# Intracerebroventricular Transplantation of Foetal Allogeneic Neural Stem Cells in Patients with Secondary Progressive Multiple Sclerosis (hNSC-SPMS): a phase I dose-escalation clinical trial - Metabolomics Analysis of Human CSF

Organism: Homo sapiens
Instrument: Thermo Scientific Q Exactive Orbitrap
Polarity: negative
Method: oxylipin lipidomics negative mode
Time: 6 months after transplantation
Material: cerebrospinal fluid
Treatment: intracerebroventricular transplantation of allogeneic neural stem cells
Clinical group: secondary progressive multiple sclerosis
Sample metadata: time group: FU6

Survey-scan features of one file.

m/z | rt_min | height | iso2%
171.0015 | 0.59 | 4.4e4 | -
336.9417 | 0.59 | 4.4e4 | -
255.1965 | 0.59 | 4.0e4 | -
632.9252 | 0.60 | 3.1e5 | -
496.9501 | 0.60 | 2.8e5 | -
564.9374 | 0.60 | 2.7e5 | -
428.9615 | 0.60 | 2.5e5 | -
772.8659 | 0.60 | 2.0e5 | -
700.9123 | 0.60 | 1.9e5 | -
768.8999 | 0.60 | 1.6e5 | -
578.9533 | 0.60 | 1.5e5 | -
213.0850 | 0.60 | 1.1e5 | -
734.8273 | 0.60 | 9.3e4 | -
224.0316 | 0.60 | 9.2e4 | -
485.0354 | 0.60 | 7.9e4 | -
390.8909 | 0.60 | 7.6e4 | -
594.8541 | 0.60 | 5.9e4 | -
304.9480 | 0.60 | 5.6e4 | -
398.8856 | 0.60 | 5.4e4 | -
662.8407 | 0.60 | 5.1e4 | -
736.8284 | 0.60 | 4.4e4 | -
582.8804 | 0.60 | 3.2e5 | -
650.8675 | 0.60 | 2.5e5 | -
718.8548 | 0.60 | 2.4e5 | -
581.1410 | 0.60 | 2.2e5 | -
786.8422 | 0.60 | 1.5e5 | -
730.8302 | 0.60 | 7.4e4 | -
458.8776 | 0.60 | 5.7e4 | -
668.8413 | 0.60 | 5.6e4 | -
390.9027 | 0.60 | 5.3e4 | -
514.8931 | 0.61 | 2.8e5 | -
690.8796 | 0.61 | 2.7e5 | -
242.9433 | 0.61 | 2.4e5 | -
446.9058 | 0.61 | 2.0e5 | -
400.9092 | 0.61 | 1.9e5 | -
310.9311 | 0.61 | 1.8e5 | -
332.9219 | 0.61 | 1.3e5 | -
173.1036 | 0.61 | 9.6e4 | -
240.0638 | 0.61 | 8.5e4 | -
131.0814 | 0.61 | 7.1e4 | -
222.0492 | 0.61 | 6.1e4 | -
488.8870 | 0.61 | 3.0e5 | -
620.7638 | 0.62 | 3.1e5 | -
172.9404 | 0.62 | 3.0e5 | -
674.7291 | 0.62 | 3.0e5 | -
350.9453 | 0.62 | 1.4e5 | -
232.8966 | 0.62 | 3.0e5 | -
426.8304 | 0.62 | 2.3e5 | -
186.9287 | 0.62 | 1.9e5 | -
602.7033 | 0.63 | 3.1e5 | -
244.8879 | 0.63 | 2.9e5 | -
334.8516 | 0.63 | 2.6e5 | -
654.6714 | 0.63 | 2.5e5 | -
206.9078 | 0.63 | 2.4e5 | -
208.9049 | 0.63 | 2.2e5 | -
294.8149 | 0.63 | 2.1e5 | -
176.8998 | 0.63 | 2.0e5 | -
302.8467 | 0.63 | 1.7e5 | -
312.8757 | 0.63 | 9.3e4 | -
340.9164 | 0.63 | 3.2e5 | -
236.8560 | 0.63 | 3.1e5 | -
716.6244 | 0.63 | 2.5e5 | -
714.6278 | 0.63 | 2.5e5 | -
164.9263 | 0.63 | 2.4e5 | -
660.6623 | 0.63 | 2.3e5 | -
342.9134 | 0.63 | 2.1e5 | -
292.8529 | 0.63 | 2.0e5 | -
594.6250 | 0.63 | 1.9e5 | -
398.8750 | 0.63 | 1.8e5 | -
282.9578 | 0.63 | 1.8e5 | -
350.8112 | 0.63 | 1.8e5 | -
516.7893 | 0.63 | 1.5e5 | -
270.9801 | 0.63 | 1.5e5 | -
326.8198 | 0.63 | 1.3e5 | -
486.7863 | 0.63 | 1.2e5 | -
642.6010 | 0.64 | 2.9e5 | -
272.9292 | 0.64 | 2.8e5 | -
644.6426 | 0.64 | 2.7e5 | -
708.5921 | 0.64 | 2.7e5 | -
332.8546 | 0.64 | 2.6e5 | -
704.5990 | 0.64 | 2.5e5 | -
408.7700 | 0.64 | 2.4e5 | -
264.8670 | 0.64 | 2.4e5 | -
764.5539 | 0.64 | 2.3e5 | -
213.0488 | 0.64 | 2.3e5 | -
274.9263 | 0.64 | 2.0e5 | -
260.9634 | 0.64 | 2.0e5 | -
652.6293 | 0.64 | 2.0e5 | -
604.6538 | 0.64 | 1.9e5 | -
594.6717 | 0.64 | 1.9e5 | -
774.5827 | 0.64 | 1.8e5 | -
718.6201 | 0.64 | 1.7e5 | -
400.8720 | 0.64 | 1.7e5 | -
352.7735 | 0.64 | 1.7e5 | -
766.5513 | 0.64 | 1.6e5 | -
214.9700 | 0.64 | 1.6e5 | -
458.8311 | 0.64 | 1.6e5 | -
164.9085 | 0.64 | 1.5e5 | -
598.6203 | 0.64 | 1.5e5 | -
122.9507 | 0.64 | 1.2e5 | -
392.8406 | 0.64 | 1.2e5 | -
546.6948 | 0.64 | 1.1e5 | -
388.9222 | 0.64 | 1.1e5 | -
266.8641 | 0.65 | 3.1e5 | -
143.0338 | 0.65 | 3.0e5 | -
526.6840 | 0.65 | 2.5e5 | -
596.6220 | 0.65 | 2.5e5 | -
264.9274 | 0.65 | 2.5e5 | -
754.5256 | 0.65 | 2.5e5 | -
388.8463 | 0.65 | 2.4e5 | -
120.9535 | 0.65 | 2.3e5 | -
536.6656 | 0.65 | 2.2e5 | -
756.5225 | 0.65 | 2.2e5 | -
634.6132 | 0.65 | 2.1e5 | -
700.5595 | 0.65 | 2.1e5 | -
672.6042 | 0.65 | 2.1e5 | -
566.7164 | 0.65 | 2.1e5 | -
468.7256 | 0.65 | 2.0e5 | -
292.8180 | 0.65 | 2.0e5 | -
564.7193 | 0.65 | 1.9e5 | -
478.7070 | 0.65 | 1.8e5 | -
663.5717 | 0.65 | 1.7e5 | -
508.7574 | 0.65 | 1.7e5 | -
480.7043 | 0.65 | 1.6e5 | -
624.6747 | 0.65 | 1.6e5 | -
633.5936 | 0.65 | 1.6e5 | -
538.6623 | 0.65 | 1.6e5 | -
296.8009 | 0.65 | 1.5e5 | -
622.6782 | 0.65 | 1.5e5 | -
322.8257 | 0.65 | 1.5e5 | -
504.7635 | 0.65 | 1.5e5 | -
268.8612 | 0.65 | 1.3e5 | -
257.0754 | 0.65 | 1.2e5 | -
654.5823 | 0.65 | 1.1e5 | -
294.8036 | 0.65 | 3.0e5 | -
292.8067 | 0.65 | 2.3e5 | -
324.8228 | 0.65 | 1.9e5 | -
687.5367 | 0.65 | 1.7e5 | -
410.7207 | 0.65 | 1.6e5 | -
249.0133 | 0.65 | 1.4e5 | -
468.6784 | 0.66 | 3.2e5 | -
376.8962 | 0.66 | 3.1e5 | -
320.9347 | 0.66 | 2.9e5 | -
624.5841 | 0.66 | 2.8e5 | -
252.9012 | 0.66 | 2.4e5 | -
600.5974 | 0.66 | 1.9e5 | -
748.4916 | 0.66 | 1.9e5 | -
254.8984 | 0.66 | 1.8e5 | -
636.5665 | 0.66 | 1.2e5 | -
434.8549 | 0.66 | 3.0e5 | -
472.6731 | 0.66 | 2.3e5 | -
622.5656 | 0.66 | 2.3e5 | -
518.6521 | 0.66 | 2.2e5 | -
154.0611 | 0.66 | 1.9e5 | -
380.8903 | 0.66 | 1.9e5 | -
601.5967 | 0.66 | 1.7e5 | -
316.7911 | 0.66 | 1.7e5 | -
692.5280 | 0.66 | 1.6e5 | -
672.6809 | 0.66 | 1.5e5 | -
244.8694 | 0.66 | 1.5e5 | -
575.1066 | 0.66 | 1.4e5 | -
595.5834 | 0.67 | 3.1e5 | -
625.5615 | 0.67 | 3.1e5 | -
654.5408 | 0.67 | 2.9e5 | -
652.5447 | 0.67 | 2.7e5 | -
683.5203 | 0.67 | 2.7e5 | -
634.5689 | 0.67 | 2.5e5 | -
681.5249 | 0.67 | 2.5e5 | -
627.5363 | 0.67 | 2.2e5 | -
648.1292 | 0.67 | 1.9e5 | -
599.5993 | 0.67 | 1.9e5 | -
741.4825 | 0.67 | 1.9e5 | -
657.5587 | 0.67 | 1.9e5 | -
644.5537 | 0.67 | 1.8e5 | -
590.5892 | 0.67 | 1.8e5 | -
400.7381 | 0.67 | 1.5e5 | -
746.4939 | 0.67 | 3.1e5 | -
134.8824 | 0.67 | 2.6e5 | -
530.6311 | 0.67 | 2.4e5 | -
492.8136 | 0.67 | 2.3e5 | -
655.5390 | 0.67 | 2.3e5 | -
112.9218 | 0.67 | 2.2e5 | -
466.6817 | 0.67 | 2.0e5 | -
597.5804 | 0.67 | 1.7e5 | -
501.6341 | 0.67 | 1.5e5 | -
710.5028 | 0.67 | 1.2e5 | -
277.0509 | 0.67 | 1.2e5 | -
256.8352 | 0.68 | 2.9e5 | -
696.4765 | 0.68 | 2.9e5 | -
110.9247 | 0.68 | 2.9e5 | -
596.5823 | 0.68 | 2.5e5 | -
501.0868 | 0.68 | 2.3e5 | -
254.8381 | 0.68 | 2.1e5 | -
658.5559 | 0.68 | 2.1e5 | -
682.5225 | 0.68 | 2.0e5 | -
593.5861 | 0.68 | 1.9e5 | -
771.4592 | 0.68 | 1.7e5 | -
258.8324 | 0.68 | 1.6e5 | -
276.7892 | 0.68 | 1.5e5 | -
681.4996 | 0.68 | 1.3e5 | -
246.8062 | 0.68 | 3.1e5 | -
318.9376 | 0.68 | 3.1e5 | -
612.7248 | 0.68 | 2.8e5 | -
526.6369 | 0.68 | 2.8e5 | -
594.5849 | 0.68 | 2.6e5 | -
797.4162 | 0.68 | 2.6e5 | -
464.6419 | 0.68 | 2.5e5 | -
260.9792 | 0.68 | 2.5e5 | -
514.6129 | 0.68 | 2.5e5 | -
304.7652 | 0.68 | 2.3e5 | -
404.6863 | 0.68 | 2.1e5 | -
670.6847 | 0.68 | 2.1e5 | -
398.6948 | 0.68 | 1.9e5 | -
711.5018 | 0.68 | 1.8e5 | -
423.0740 | 0.68 | 1.6e5 | -
312.7970 | 0.68 | 1.6e5 | -
654.5177 | 0.68 | 1.6e5 | -
730.6396 | 0.68 | 1.5e5 | -
769.4630 | 0.68 | 1.5e5 | -
670.6079 | 0.68 | 1.4e5 | -
623.5422 | 0.68 | 1.3e5 | -
702.5116 | 0.68 | 1.3e5 | -
624.7368 | 0.68 | 1.3e5 | -
750.4401 | 0.68 | 1.3e5 | -
703.5734 | 0.68 | 1.2e5 | -
633.5494 | 0.68 | 1.2e5 | -
186.9407 | 0.69 | 3.0e5 | -
582.5564 | 0.69 | 2.6e5 | -
314.7942 | 0.69 | 2.6e5 | -
651.5467 | 0.69 | 2.5e5 | -
705.4888 | 0.69 | 2.5e5 | -
340.7365 | 0.69 | 2.3e5 | -
108.9006 | 0.69 | 2.1e5 | -
248.9782 | 0.69 | 1.7e5 | -
775.4274 | 0.69 | 1.7e5 | -
746.4475 | 0.69 | 1.6e5 | -
728.6434 | 0.69 | 1.6e5 | -
346.7275 | 0.69 | 1.6e5 | -
260.7871 | 0.69 | 1.6e5 | -
244.8093 | 0.69 | 1.6e5 | -
185.9807 | 0.69 | 1.5e5 | -
640.5153 | 0.69 | 1.5e5 | -
768.4366 | 0.69 | 1.5e5 | -
614.7221 | 0.69 | 1.5e5 | -
264.7809 | 0.69 | 1.5e5 | -
336.8347 | 0.69 | 1.3e5 | -
721.1475 | 0.69 | 1.1e5 | -
708.4820 | 0.69 | 3.2e5 | -
438.8491 | 0.69 | 3.1e5 | -
632.5284 | 0.69 | 3.0e5 | -
572.5715 | 0.69 | 2.8e5 | -
706.4845 | 0.69 | 2.8e5 | -
456.6543 | 0.69 | 2.7e5 | -
672.5149 | 0.69 | 2.6e5 | -
194.9724 | 0.69 | 2.4e5 | -
306.7625 | 0.69 | 2.0e5 | -
598.5565 | 0.69 | 1.9e5 | -
248.8034 | 0.69 | 1.9e5 | -
156.8945 | 0.69 | 1.9e5 | -
392.7066 | 0.69 | 1.8e5 | -
772.4303 | 0.69 | 1.8e5 | -
262.9761 | 0.69 | 1.7e5 | -
110.8976 | 0.69 | 1.5e5 | -
762.4465 | 0.69 | 1.4e5 | -
732.5594 | 0.69 | 1.4e5 | -
412.7176 | 0.69 | 1.4e5 | -
626.7343 | 0.69 | 1.4e5 | -
610.6520 | 0.69 | 9.5e4 | -
684.4947 | 0.70 | 3.1e5 | 65
237.0018 | 0.70 | 3.0e5 | -
628.5364 | 0.70 | 2.9e5 | 59
657.5136 | 0.70 | 2.6e5 | -
655.5163 | 0.70 | 2.5e5 | -
144.9537 | 0.70 | 2.5e5 | -
690.4854 | 0.70 | 2.5e5 | -
742.4517 | 0.70 | 2.3e5 | -
674.6000 | 0.70 | 2.2e5 | -
645.5330 | 0.70 | 2.0e5 | -
752.4377 | 0.70 | 1.7e5 | -
719.1497 | 0.70 | 1.6e5 | -
226.8158 | 0.70 | 1.6e5 | -
730.5634 | 0.70 | 1.6e5 | -
382.1004 | 0.70 | 1.5e5 | -
552.6936 | 0.70 | 1.4e5 | -
688.4895 | 0.70 | 1.4e5 | -
296.8008 | 0.70 | 1.4e5 | -
733.4699 | 0.70 | 1.4e5 | -
614.6459 | 0.70 | 3.2e5 | -
656.5147 | 0.70 | 3.1e5 | -
707.4851 | 0.70 | 3.1e5 | -
638.5181 | 0.70 | 3.0e5 | -
763.4467 | 0.70 | 2.7e5 | -
228.9930 | 0.70 | 2.5e5 | -
219.0449 | 0.70 | 2.4e5 | -
612.6494 | 0.70 | 2.1e5 | -
773.4285 | 0.70 | 2.1e5 | -
597.5579 | 0.70 | 2.0e5 | -
115.0387 | 0.70 | 1.9e5 | -
587.5737 | 0.70 | 1.9e5 | -
494.7346 | 0.70 | 1.8e5 | -
436.7759 | 0.70 | 1.8e5 | -
368.8611 | 0.70 | 1.6e5 | -
687.4906 | 0.70 | 1.6e5 | -
144.9662 | 0.70 | 1.5e5 | -
224.9793 | 0.70 | 1.4e5 | -
524.5977 | 0.70 | 1.4e5 | -
754.4353 | 0.70 | 1.3e5 | -
187.9902 | 0.70 | 1.2e5 | -
334.8824 | 0.70 | 1.1e5 | -
222.9987 | 0.71 | 2.3e5 | -
658.5117 | 0.71 | 2.3e5 | -
187.0371 | 0.71 | 2.3e5 | -
272.9915 | 0.71 | 1.9e5 | -
192.0224 | 0.71 | 1.9e5 | -
774.4282 | 0.71 | 1.9e5 | -
625.5386 | 0.71 | 1.5e5 | -
745.4494 | 0.71 | 1.4e5 | -
162.9770 | 0.71 | 1.0e5 | -
150.0662 | 0.71 | 2.6e5 | -
120.0554 | 0.71 | 2.3e5 | -
162.9947 | 0.71 | 1.9e5 | -
132.0555 | 0.71 | 1.5e5 | -
136.0504 | 0.71 | 1.4e5 | -
247.0437 | 0.71 | 1.3e5 | -
274.9885 | 0.71 | 1.3e5 | -
134.0348 | 0.71 | 1.1e5 | -
163.0239 | 0.71 | 9.7e4 | -
142.9974 | 0.72 | 2.8e5 | -
149.0444 | 0.72 | 1.7e5 | -
528.7246 | 0.72 | 1.6e5 | -
412.8076 | 0.72 | 1.5e5 | -
124.0504 | 0.72 | 1.5e5 | -
350.7766 | 0.72 | 1.1e5 | -
197.0216 | 0.73 | 2.7e5 | -
296.8902 | 0.73 | 2.1e5 | -
209.0662 | 0.73 | 1.9e5 | -
356.8460 | 0.73 | 1.5e5 | -
151.0600 | 0.73 | 1.5e5 | -
170.9433 | 0.73 | 1.3e5 | -
377.0855 | 0.73 | 1.2e5 | -
131.0336 | 0.73 | 1.6e5 | -
354.8489 | 0.73 | 1.5e5 | -
176.8998 | 0.74 | 1.4e5 | -
100.9322 | 0.74 | 1.2e5 | -
180.0587 | 0.74 | 1.1e5 | -
121.0395 | 0.74 | 8.8e4 | -
115.9194 | 0.74 | 1.1e5 | -
685.4935 | 0.74 | 9.8e4 | -
596.5591 | 0.74 | 9.2e4 | -
395.0958 | 0.74 | 7.9e4 | -
793.4623 | 0.74 | 7.8e4 | -
570.5764 | 0.74 | 7.6e4 | -
789.4682 | 0.75 | 1.8e5 | -
787.4701 | 0.75 | 1.6e5 | -
791.4656 | 0.75 | 1.6e5 | -
166.8333 | 0.75 | 1.3e5 | -
659.5104 | 0.75 | 1.1e5 | -
752.4381 | 0.75 | 1.1e5 | -
788.5986 | 0.75 | 9.6e4 | -
207.0505 | 0.75 | 9.5e4 | -
412.7292 | 0.75 | 8.6e4 | -
785.4731 | 0.75 | 7.7e4 | -
208.9852 | 0.75 | 7.1e4 | -
168.8353 | 0.75 | 2.9e5 | -
339.8976 | 0.75 | 2.8e5 | -
172.8291 | 0.75 | 2.4e5 | -
146.0641 | 0.75 | 1.7e5 | -
267.9443 | 0.75 | 1.2e5 | -
201.0341 | 0.75 | 1.1e5 | -
174.8279 | 0.75 | 1.0e5 | -
440.8462 | 0.75 | 6.7e4 | -
181.0377 | 0.75 | 5.5e4 | -
341.8946 | 0.76 | 2.6e5 | -
241.0118 | 0.76 | 1.9e5 | -
255.8398 | 0.76 | 1.6e5 | -
343.8916 | 0.76 | 8.2e4 | -
626.7338 | 0.76 | 7.8e4 | -
474.6516 | 0.76 | 7.5e4 | -
145.0497 | 0.76 | 6.2e4 | -
554.5734 | 0.76 | 6.2e4 | -
132.8990 | 0.76 | 1.8e5 | -
564.7816 | 0.76 | 1.2e5 | -
468.6907 | 0.76 | 1.1e5 | -
232.9881 | 0.76 | 1.0e5 | -
219.8449 | 0.76 | 9.4e4 | -
566.7786 | 0.76 | 9.1e4 | -
180.8588 | 0.76 | 6.5e4 | -
157.8616 | 0.77 | 3.1e5 | -
243.0619 | 0.77 | 2.8e5 | -
279.0389 | 0.77 | 2.2e5 | -
151.8730 | 0.77 | 1.5e5 | -
137.8906 | 0.77 | 1.4e5 | -
136.0320 | 0.77 | 1.3e5 | -
168.0234 | 0.77 | 1.2e5 | -
320.7426 | 0.77 | 1.0e5 | -
183.0150 | 0.77 | 7.7e4 | -
169.8328 | 0.77 | 6.9e4 | -
252.9441 | 0.77 | 5.8e4 | -
556.5714 | 0.77 | 5.2e4 | -
178.8578 | 0.77 | 4.7e4 | -
